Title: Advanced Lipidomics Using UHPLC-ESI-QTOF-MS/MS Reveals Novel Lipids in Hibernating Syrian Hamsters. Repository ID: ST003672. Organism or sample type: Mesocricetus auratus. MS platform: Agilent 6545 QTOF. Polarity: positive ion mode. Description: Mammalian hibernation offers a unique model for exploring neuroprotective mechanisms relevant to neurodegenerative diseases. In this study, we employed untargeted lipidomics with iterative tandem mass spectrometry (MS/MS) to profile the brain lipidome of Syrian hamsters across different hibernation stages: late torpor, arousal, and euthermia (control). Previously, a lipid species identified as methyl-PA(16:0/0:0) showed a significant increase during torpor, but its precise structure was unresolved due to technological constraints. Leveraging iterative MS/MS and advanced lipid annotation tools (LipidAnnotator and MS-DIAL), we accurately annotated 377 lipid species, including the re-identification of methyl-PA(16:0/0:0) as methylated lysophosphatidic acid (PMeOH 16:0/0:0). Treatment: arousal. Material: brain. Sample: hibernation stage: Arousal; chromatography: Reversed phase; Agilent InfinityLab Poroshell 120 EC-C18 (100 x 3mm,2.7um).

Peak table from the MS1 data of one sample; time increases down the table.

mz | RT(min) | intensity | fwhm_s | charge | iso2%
742.584 | 7.33 | 1.1e3 | 6 | 1 | -
686.555 | 7.33 | 9.9e2 | 10 | 1 | -
724.569 | 7.33 | 8.0e2 | 9 | - | -
822.568 | 7.33 | 6.6e2 | 8 | - | -
469.424 | 7.33 | 4.7e2 | 9 | - | -
248.898 | 7.33 | 4.6e2 | 6 | - | -
730.244 | 7.35 | 1.8e3 | 7 | 1 | 45
729.524 | 7.35 | 1.2e3 | 12 | - | -
727.581 | 7.35 | 1.2e3 | 17 | - | -
771.270 | 7.35 | 1.1e3 | 7 | 1 | 62
800.635 | 7.35 | 8.7e2 | 8 | 1 | -
771.569 | 7.35 | 5.8e2 | 12 | - | -
334.222 | 7.35 | 5.8e2 | 51 | - | -
446.303 | 7.35 | 4.7e2 | 8 | - | -
424.340 | 7.36 | 2.0e3 | 15 | - | -
666.602 | 7.36 | 9.4e2 | 24 | 1 | -
416.276 | 7.36 | 8.9e2 | 13 | - | -
841.624 | 7.36 | 5.3e2 | 9 | - | -
361.223 | 7.36 | 5.0e2 | 81 | - | -
713.567 | 7.38 | 1.7e3 | 14 | - | -
421.361 | 7.38 | 6.6e2 | 47 | - | -
559.431 | 7.38 | 6.5e2 | 52 | - | -
321.228 | 7.38 | 4.8e2 | 9 | - | -
591.601 | 7.38 | 4.7e2 | 19 | - | -
168.150 | 7.38 | 4.5e2 | 39 | - | -
892.617 | 7.40 | 2.1e3 | 7 | 1 | -
894.597 | 7.40 | 2.0e3 | 15 | 1 | 27
880.617 | 7.40 | 8.0e2 | 13 | - | -
728.584 | 7.40 | 7.4e2 | 15 | - | -
154.142 | 7.40 | 4.8e2 | 9 | - | -
882.601 | 7.41 | 1.7e3 | 12 | 1 | -
940.653 | 7.41 | 9.0e2 | 7 | 1 | -
700.562 | 7.41 | 7.1e2 | 23 | - | -
241.040 | 7.41 | 4.8e2 | 13 | - | -
536.504 | 7.43 | 3.4e3 | 9 | 1 | -
984.492 | 7.43 | 3.0e3 | 16 | 1 | 23
558.485 | 7.43 | 3.0e3 | 8 | 1 | -
585.482 | 7.43 | 1.6e3 | 25 | 1 | -
1090.436 | 7.43 | 1.3e3 | 16 | 1 | 35
722.554 | 7.43 | 1.2e3 | 8 | 1 | -
758.624 | 7.43 | 1.2e3 | 8 | 1 | -
1000.475 | 7.43 | 8.4e2 | 16 | 1 | -
987.470 | 7.43 | 6.5e2 | 15 | - | -
240.154 | 7.43 | 4.7e2 | 13 | - | -
440.357 | 7.43 | 4.6e2 | 51 | - | -
518.493 | 7.45 | 2.1e3 | 7 | 1 | -
100.113 | 7.45 | 1.0e3 | 10 | - | -
974.509 | 7.45 | 8.4e2 | 8 | - | -
963.251 | 7.45 | 8.0e2 | 8 | 1 | 100
944.480 | 7.45 | 7.8e2 | 16 | - | -
665.443 | 7.45 | 6.3e2 | 6 | - | -
965.485 | 7.45 | 6.0e2 | 14 | - | -
659.513 | 7.45 | 6.0e2 | 76 | - | -
701.571 | 7.45 | 5.2e2 | 13 | - | -
1172.438 | 7.45 | 4.9e2 | 13 | 1 | -
566.428 | 7.45 | 4.8e2 | 7 | - | -
936.548 | 7.46 | 8.8e2 | 8 | - | -
865.522 | 7.46 | 7.2e2 | 8 | 2 | -
870.539 | 7.46 | 6.2e2 | 17 | 1 | -
469.491 | 7.46 | 5.4e2 | 26 | - | -
540.303 | 7.48 | 1.0e3 | 13 | - | -
844.523 | 7.48 | 9.8e2 | 10 | 1 | -
913.528 | 7.48 | 7.6e2 | 10 | 1 | -
868.542 | 7.48 | 7.5e2 | 7 | - | -
211.144 | 7.48 | 5.5e2 | 32 | - | -
449.395 | 7.48 | 5.1e2 | 84 | - | -
603.535 | 7.50 | 2.6e3 | 11 | 1 | -
772.527 | 7.50 | 1.5e3 | 8 | 1 | -
573.462 | 7.50 | 8.0e2 | 75 | - | -
1016.500 | 7.50 | 6.5e2 | 21 | 1 | -
988.495 | 7.50 | 6.2e2 | 29 | - | -
1596.895 | 7.50 | 5.3e2 | 4 | - | -
819.512 | 7.50 | 5.1e2 | 8 | - | -
903.492 | 7.51 | 3.2e3 | 17 | 1 | -
784.508 | 7.51 | 2.3e3 | 14 | - | -
251.185 | 7.51 | 6.0e2 | 19 | - | -
806.492 | 7.53 | 1.4e3 | 12 | - | -
746.511 | 7.53 | 7.8e2 | 10 | - | -
428.377 | 7.53 | 6.8e2 | 7 | - | -
669.576 | 7.53 | 5.1e2 | 16 | - | -
1194.816 | 7.55 | 1.4e3 | 8 | 1 | 41
797.529 | 7.55 | 9.3e2 | 11 | 1 | -
843.512 | 7.55 | 8.6e2 | 6 | - | -
850.606 | 7.55 | 7.5e2 | 9 | 1 | -
896.478 | 7.55 | 5.5e2 | 25 | - | -
943.488 | 7.55 | 5.5e2 | 33 | - | -
298.347 | 7.55 | 4.8e2 | 26 | - | -
627.534 | 7.56 | 3.5e3 | 8 | 1 | 15
751.572 | 7.56 | 2.6e3 | 9 | 1 | -
816.574 | 7.56 | 1.3e3 | 7 | 1 | -
821.530 | 7.56 | 1.2e3 | 8 | 1 | -
857.600 | 7.56 | 1.1e3 | 9 | - | -
785.512 | 7.56 | 1.0e3 | 18 | - | -
796.524 | 7.56 | 7.0e2 | 24 | - | -
457.288 | 7.56 | 5.3e2 | 57 | - | -
645.496 | 7.56 | 5.2e2 | 12 | - | -
166.086 | 7.56 | 4.7e2 | 6 | - | -
799.548 | 7.58 | 1.4e3 | 7 | 1 | -
900.493 | 7.58 | 5.6e2 | 18 | - | -
942.482 | 7.60 | 9.5e2 | 20 | - | -
936.569 | 7.61 | 4.9e2 | 10 | - | -
793.616 | 7.63 | 1.4e3 | 21 | - | -
862.537 | 7.65 | 3.4e3 | 8 | 1 | 17
143.125 | 7.65 | 8.1e2 | 26 | - | -
779.568 | 7.65 | 7.1e2 | 9 | - | -
357.147 | 7.65 | 5.6e2 | 23 | - | -
465.332 | 7.65 | 4.9e2 | 21 | - | -
393.297 | 7.65 | 4.6e2 | 19 | - | -
898.607 | 7.66 | 1.5e3 | 8 | 1 | -
884.519 | 7.66 | 1.3e3 | 8 | 1 | -
916.484 | 7.66 | 1.0e3 | 8 | 1 | -
210.113 | 7.66 | 5.6e2 | 11 | - | -
1078.438 | 7.66 | 4.9e2 | 8 | - | -
383.270 | 7.66 | 4.8e2 | 20 | - | -
996.433 | 7.68 | 1.6e3 | 9 | 1 | -
868.617 | 7.68 | 1.6e3 | 7 | 1 | -
850.474 | 7.68 | 1.3e3 | 9 | 1 | -
893.465 | 7.68 | 8.7e2 | 6 | - | -
848.480 | 7.68 | 8.7e2 | 7 | - | -
802.477 | 7.68 | 8.1e2 | 6 | - | -
1528.034 | 7.68 | 7.8e2 | 5 | 1 | -
741.598 | 7.68 | 5.9e2 | 26 | - | -
906.478 | 7.68 | 4.8e2 | 7 | - | -
424.339 | 7.70 | 1.0e3 | 5 | - | -
457.410 | 7.70 | 6.1e2 | 37 | - | -
844.618 | 7.70 | 4.9e2 | 6 | - | -
946.475 | 7.70 | 4.7e2 | 6 | - | -
221.117 | 7.71 | 7.4e2 | 114 | - | -
252.159 | 7.71 | 5.9e2 | 21 | - | -
833.511 | 7.73 | 8.9e2 | 21 | - | -
936.491 | 7.73 | 6.3e2 | 23 | - | -
855.492 | 7.73 | 6.2e2 | 26 | - | -
834.219 | 7.75 | 1.7e3 | 18 | 1 | 74
238.144 | 7.75 | 5.5e2 | 12 | - | -
370.386 | 7.75 | 5.1e2 | 83 | - | -
226.989 | 7.75 | 4.6e2 | 19 | - | -
754.618 | 7.76 | 1.6e3 | 7 | 1 | -
875.246 | 7.76 | 1.3e3 | 15 | 1 | 72
794.612 | 7.76 | 1.2e3 | 9 | 1 | -
427.388 | 7.76 | 6.7e2 | 85 | - | -
779.546 | 7.76 | 6.2e2 | 7 | - | -
204.123 | 7.76 | 5.4e2 | 23 | - | -
858.600 | 7.78 | 2.5e3 | 8 | 1 | -
748.567 | 7.78 | 2.3e3 | 9 | 1 | -
772.628 | 7.78 | 2.0e3 | 8 | 1 | -
726.588 | 7.78 | 1.3e3 | 8 | - | -
785.642 | 7.78 | 1.2e3 | 9 | - | -
854.489 | 7.78 | 1.1e3 | 24 | - | -
846.539 | 7.78 | 1.0e3 | 9 | - | -
896.551 | 7.78 | 9.2e2 | 9 | - | -
175.118 | 7.78 | 5.1e2 | 9 | - | -
911.553 | 7.78 | 5.0e2 | 6 | - | -
734.472 | 7.78 | 4.7e2 | 5 | - | -
886.554 | 7.80 | 3.2e3 | 9 | 1 | 29
832.507 | 7.80 | 2.0e3 | 25 | - | -
820.526 | 7.80 | 1.7e3 | 8 | - | -
912.548 | 7.80 | 1.4e3 | 8 | 1 | -
540.303 | 7.80 | 1.4e3 | 10 | 1 | -
889.528 | 7.80 | 1.4e3 | 9 | 1 | -
992.497 | 7.80 | 1.0e3 | 10 | 1 | -
950.508 | 7.80 | 1.0e3 | 9 | 1 | -
844.543 | 7.80 | 7.3e2 | 6 | - | -
600.324 | 7.80 | 7.2e2 | 6 | - | -
805.051 | 7.80 | 6.8e2 | 5 | - | -
916.652 | 7.80 | 6.8e2 | 8 | 1 | -
636.576 | 7.80 | 6.6e2 | 32 | - | -
712.489 | 7.80 | 6.1e2 | 7 | - | -
984.549 | 7.80 | 4.6e2 | 5 | - | -
690.507 | 7.81 | 3.1e3 | 9 | 1 | -
485.441 | 7.81 | 5.0e2 | 33 | - | -
770.510 | 7.83 | 1.2e3 | 8 | 1 | -
857.511 | 7.83 | 5.5e2 | 24 | - | -
385.178 | 7.83 | 4.8e2 | 9 | - | -
748.528 | 7.85 | 3.0e3 | 9 | 1 | 14
620.572 | 7.85 | 1.4e3 | 11 | 1 | -
721.550 | 7.85 | 1.2e3 | 10 | 1 | -
798.645 | 7.85 | 1.2e3 | 10 | 1 | -
780.634 | 7.85 | 1.1e3 | 9 | 1 | -
820.626 | 7.85 | 1.0e3 | 9 | 1 | -
826.607 | 7.85 | 6.1e2 | 9 | 1 | -
103.955 | 7.85 | 6.1e2 | 109 | - | -
922.565 | 7.85 | 4.6e2 | 8 | - | -
1022.448 | 7.86 | 1.3e3 | 10 | - | -
433.284 | 7.86 | 6.2e2 | 116 | - | -
705.590 | 7.88 | 2.1e3 | 9 | 1 | -
916.504 | 7.88 | 1.5e3 | 9 | 1 | -
856.506 | 7.88 | 9.3e2 | 27 | - | -
876.491 | 7.88 | 8.7e2 | 11 | 1 | 100
874.496 | 7.88 | 7.5e2 | 35 | 1 | -
571.429 | 7.88 | 7.1e2 | 47 | - | -
132.102 | 7.88 | 5.3e2 | 116 | - | -
178.127 | 7.90 | 8.4e2 | 16 | - | -
606.457 | 7.90 | 8.2e2 | 24 | - | -
569.382 | 7.90 | 4.9e2 | 16 | - | -
132.138 | 7.90 | 4.6e2 | 9 | - | -
1023.452 | 7.91 | 6.0e2 | 12 | - | -
919.481 | 7.91 | 5.5e2 | 8 | - | -
300.289 | 7.91 | 4.6e2 | 43 | - | -
186.994 | 7.93 | 5.8e2 | 59 | - | -
159.037 | 7.93 | 4.8e2 | 7 | - | -
